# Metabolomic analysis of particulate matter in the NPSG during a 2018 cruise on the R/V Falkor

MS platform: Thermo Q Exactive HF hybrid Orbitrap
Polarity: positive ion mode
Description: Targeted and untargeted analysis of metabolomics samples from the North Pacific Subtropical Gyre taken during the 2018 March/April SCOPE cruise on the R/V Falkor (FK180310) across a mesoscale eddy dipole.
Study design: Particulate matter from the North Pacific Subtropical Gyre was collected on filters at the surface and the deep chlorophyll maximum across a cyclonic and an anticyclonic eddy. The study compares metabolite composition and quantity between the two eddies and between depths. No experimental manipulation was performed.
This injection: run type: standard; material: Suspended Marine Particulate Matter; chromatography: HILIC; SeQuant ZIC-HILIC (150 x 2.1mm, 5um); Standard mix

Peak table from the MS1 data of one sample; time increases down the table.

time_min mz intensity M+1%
8.55 160.012 1.0e5 -
8.56 227.018 1.8e5 -
8.56 226.107 4.5e4 -
8.58 142.054 1.7e5 -
8.58 272.134 9.2e4 -
8.58 96.081 5.0e4 -
8.58 157.979 4.8e4 -
8.58 224.128 4.7e4 -
8.58 123.007 4.6e4 -
8.58 128.082 4.5e4 -
8.58 96.045 4.3e4 -
8.58 290.196 4.2e4 -
8.59 241.019 2.0e5 -
8.59 132.022 7.2e4 -
8.59 73.065 5.7e4 -
8.59 244.191 5.1e4 -
8.59 255.107 5.0e4 -
8.59 272.149 5.0e4 -
8.59 116.989 4.9e4 -
8.59 240.998 4.7e4 -
8.61 125.045 2.4e5 -
8.61 126.041 2.3e5 -
8.61 134.106 1.6e5 -
8.61 133.099 1.4e5 -
8.61 95.050 1.1e5 -
8.61 179.143 6.5e4 -
8.61 127.112 5.2e4 -
8.61 259.118 4.9e4 -
8.61 147.081 4.5e4 -
8.62 168.044 1.7e5 -
8.62 136.076 1.2e5 -
8.62 167.090 9.9e4 -
8.62 201.039 9.7e4 -
8.62 437.997 6.7e4 -
8.62 287.149 6.1e4 -
8.62 324.077 5.1e4 -
8.62 225.148 5.1e4 -
8.62 196.097 5.1e4 -
8.62 269.035 4.8e4 -
8.62 253.180 4.8e4 -
8.62 150.027 4.7e4 -
8.62 143.107 4.2e4 -
8.62 436.254 4.0e4 -
8.64 167.047 1.2e5 -
8.65 167.067 8.5e4 -
8.65 140.021 7.4e4 -
8.65 299.149 6.4e4 -
8.65 112.040 5.4e4 -
8.65 126.091 4.7e4 -
8.65 341.196 4.7e4 -
8.67 240.023 2.2e5 -
8.67 392.287 6.1e4 -
8.67 189.123 5.5e4 -
8.67 124.004 4.0e4 -
8.68 302.196 5.7e4 -
8.70 165.064 6.3e4 -
8.70 178.986 5.1e4 -
8.70 165.055 5.0e4 -
8.70 187.144 4.9e4 -
8.70 85.029 4.2e4 -
8.70 172.181 3.7e4 -
8.71 242.020 1.2e5 -
8.71 216.123 6.3e4 -
8.71 311.185 5.0e4 -
8.71 222.149 3.9e4 -
8.73 256.081 1.3e5 -
8.73 143.030 1.2e5 -
8.73 148.043 1.1e5 -
8.73 302.160 6.4e4 -
8.73 139.972 6.4e4 -
8.73 244.984 6.4e4 -
8.73 152.107 5.7e4 -
8.73 183.138 5.5e4 -
8.73 127.050 5.1e4 -
8.73 142.123 4.6e4 -
8.74 258.984 7.8e4 -
8.74 159.968 7.6e4 -
8.74 228.123 6.8e4 -
8.74 244.118 6.7e4 -
8.74 175.981 5.6e4 -
8.77 296.606 1.8e5 -
8.77 125.020 1.2e5 -
8.77 112.084 6.0e4 -
8.77 216.972 5.2e4 -
8.77 290.269 5.1e4 -
8.77 191.107 4.8e4 -
8.77 277.199 4.8e4 -
8.77 203.092 4.6e4 -
8.77 239.957 4.2e4 -
8.79 199.997 1.5e5 -
8.79 286.976 5.8e4 -
8.79 274.953 5.4e4 -
8.79 173.948 5.1e4 -
8.80 72.081 2.3e5 -
8.80 256.987 8.1e4 -
8.80 147.092 7.8e4 -
8.80 95.546 6.9e4 -
8.80 90.526 5.3e4 -
8.80 139.050 5.0e4 -
8.80 276.951 4.2e4 -
8.80 106.066 4.1e4 -
8.82 157.970 1.2e5 -
8.82 242.987 9.4e4 -
8.82 261.145 7.3e4 -
8.82 234.185 5.6e4 -
8.82 85.065 4.4e4 -
8.83 138.047 6.9e4 -
8.83 274.274 6.1e4 -
8.83 202.108 6.0e4 -
8.83 222.170 4.9e4 -
8.83 149.132 4.8e4 -
8.83 143.011 4.8e4 -
8.83 165.128 4.8e4 -
8.85 202.992 7.0e4 -
8.85 103.087 6.6e4 -
8.85 220.958 5.3e4 -
8.85 260.113 5.3e4 -
8.85 147.047 4.6e4 -
8.85 226.107 4.3e4 -
8.86 201.995 7.1e4 -
8.86 122.072 4.8e4 -
8.86 231.123 4.2e4 -
8.88 214.975 1.3e5 -
8.88 63.027 1.3e5 -
8.88 95.049 1.1e5 -
8.88 236.971 8.7e4 -
8.88 227.289 5.8e4 -
8.88 164.126 5.6e4 -
8.88 289.139 5.4e4 -
8.88 219.005 4.9e4 -
8.88 259.118 4.6e4 -
8.88 96.056 4.5e4 -
8.88 242.139 4.0e4 -
8.89 147.100 2.2e5 -
8.89 136.047 2.1e5 -
8.89 358.169 7.8e4 -
8.89 182.059 7.2e4 -
8.89 192.123 5.8e4 -
8.89 114.055 5.1e4 -
8.89 108.081 4.7e4 -
8.89 302.196 4.2e4 -
8.91 191.074 1.9e5 -
8.91 128.107 3.7e4 -
8.92 212.074 6.8e4 -
8.92 161.033 5.4e4 -
8.92 149.082 4.2e4 -
8.97 100.981 5.8e4 -
8.98 199.181 6.0e4 -
8.98 161.137 5.6e4 -
8.98 168.102 4.4e4 -
9.00 161.092 2.2e5 -
9.00 144.066 8.1e4 -
9.00 302.159 5.2e4 -
9.00 195.088 4.6e4 -
9.01 185.154 3.9e4 -
9.03 96.045 6.0e4 -
9.03 73.077 5.8e4 -
9.03 219.005 4.5e4 -
9.03 178.134 4.2e4 -
9.03 196.097 3.7e4 -
9.03 163.112 3.4e4 -
9.04 100.040 7.3e4 -
9.04 232.941 5.8e4 -
9.06 172.097 4.1e4 -
9.09 296.882 6.6e4 -
9.09 150.027 4.8e4 -
9.09 103.087 4.3e4 -
9.09 269.175 4.2e4 -
9.11 259.129 1.6e5 -
9.11 238.154 1.3e5 -
9.11 161.033 5.0e4 -
9.11 168.102 4.1e4 -
9.11 301.165 3.5e4 -
9.12 234.929 9.6e4 -
9.14 137.060 4.1e4 -
9.15 218.114 4.8e4 -
9.20 159.936 5.9e4 -
9.21 165.058 1.8e5 -
9.21 151.042 1.7e5 -
9.21 267.927 9.3e4 -
9.21 148.097 6.8e4 -
9.21 172.097 4.4e4 -
9.21 138.055 3.4e4 -
9.23 293.923 1.5e5 -
9.26 279.950 6.2e4 -
9.26 161.033 5.4e4 -
9.26 232.941 3.4e4 -
9.27 108.081 3.9e4 -
9.29 288.933 1.3e5 -
9.30 209.987 2.0e5 -
9.30 195.076 1.9e5 -
9.30 255.107 1.4e5 -
9.30 265.930 1.3e5 -
9.30 198.965 1.2e5 -
9.30 263.932 9.4e4 -
9.30 397.045 7.0e4 -
9.30 162.015 5.4e4 -
9.30 167.154 5.0e4 -
9.30 226.180 4.1e4 -
9.30 200.002 4.0e4 -
